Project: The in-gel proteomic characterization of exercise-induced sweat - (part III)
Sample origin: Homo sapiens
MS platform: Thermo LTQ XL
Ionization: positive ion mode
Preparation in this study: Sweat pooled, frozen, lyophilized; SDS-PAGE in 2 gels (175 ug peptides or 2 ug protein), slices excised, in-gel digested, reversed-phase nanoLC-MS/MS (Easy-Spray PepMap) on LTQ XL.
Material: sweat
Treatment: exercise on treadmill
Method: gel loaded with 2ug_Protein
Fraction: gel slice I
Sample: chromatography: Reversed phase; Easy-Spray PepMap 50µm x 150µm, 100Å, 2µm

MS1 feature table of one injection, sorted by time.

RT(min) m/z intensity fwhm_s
23.89 901.025 3.0e4 98
23.89 658.105 2.7e4 53
23.89 1352.057 2.5e4 46
23.89 510.953 2.5e4 68
23.89 560.064 2.5e4 83
23.89 1498.147 2.4e4 38
24.00 651.556 6.1e4 166
24.00 1336.097 5.7e4 214
24.00 821.580 4.7e4 43
24.00 1726.165 2.6e4 75
24.00 888.022 2.4e4 75
24.00 940.990 1.8e4 49
24.13 681.515 6.0e4 30
24.13 889.064 5.3e4 180
24.13 795.111 5.3e4 30
24.13 496.977 4.6e4 119
24.13 892.025 3.8e4 213
24.13 932.000 3.5e4 228
24.13 443.062 3.4e4 77
24.13 724.113 3.2e4 119
24.13 1381.101 2.8e4 43
24.13 890.025 2.8e4 104
24.13 680.088 2.4e4 73
24.13 449.089 2.3e4 105
24.13 700.115 2.1e4 134
24.25 1351.057 3.4e4 53
24.25 924.022 3.2e4 59
24.25 899.051 3.2e4 99
24.37 476.972 6.1e4 135
24.37 475.977 4.8e4 119
24.37 461.000 4.7e4 126
24.37 415.035 3.7e4 754
24.37 1359.128 3.3e4 35
24.37 1335.184 2.9e4 75
24.37 500.998 2.6e4 88
24.37 996.044 2.6e4 43
24.37 404.051 2.3e4 117
24.49 446.089 4.8e4 134
24.49 419.078 3.9e4 73
24.49 500.967 3.2e4 171
24.49 356.068 3.2e4 601
24.49 491.099 3.0e4 126
24.49 472.981 2.5e4 68
24.49 429.942 2.2e4 148
24.49 471.973 2.1e4 28
24.61 880.037 5.6e4 87
24.61 684.122 4.3e4 42
24.61 427.005 3.5e4 103
24.61 454.265 3.5e4 59
24.61 746.448 3.1e4 66
24.61 689.266 2.8e4 59
24.61 921.047 2.6e4 51
24.61 480.968 2.1e4 67
24.71 521.999 5.7e4 273
24.71 669.149 2.2e4 51
24.84 783.102 5.3e4 44
24.84 413.167 5.3e4 38
24.84 834.880 4.9e4 24
24.84 816.866 4.8e4 59
24.84 467.970 4.3e4 273
24.84 422.043 4.1e4 111
24.84 460.007 3.5e4 99
24.84 963.910 3.1e4 44
24.84 716.286 2.9e4 54
24.84 873.082 2.9e4 45
24.84 864.490 2.0e4 83
24.94 487.003 4.7e4 59
24.94 1256.618 4.4e4 23
24.94 502.968 3.5e4 80
24.94 907.060 3.4e4 58
24.94 513.081 3.0e4 81
24.94 820.620 2.9e4 51
24.94 975.965 2.8e4 23
24.94 509.234 2.6e4 31
25.02 527.244 6.0e4 31
25.02 955.772 5.6e4 17
25.02 511.065 4.9e4 83
25.02 668.144 4.4e4 157
25.02 979.786 4.1e4 17
25.02 459.988 3.8e4 96
25.02 468.070 3.3e4 127
25.02 831.307 2.7e4 89
25.02 883.115 1.9e4 44
25.02 529.075 1.5e4 69
25.12 871.383 4.4e4 24
25.12 357.066 2.3e4 796
25.12 882.033 1.9e4 73
25.23 766.895 3.9e4 21
25.23 466.997 3.3e4 83
25.23 545.040 2.1e4 72
25.23 488.979 1.7e4 36
25.34 441.060 2.9e4 120
25.34 446.000 1.0e4 91
25.47 1100.201 4.8e4 22
25.47 604.916 2.6e4 36
25.47 523.058 2.3e4 72
25.47 441.023 2.0e4 37
25.47 431.084 1.4e4 128
25.47 589.047 1.4e4 76
25.59 899.907 3.7e4 38
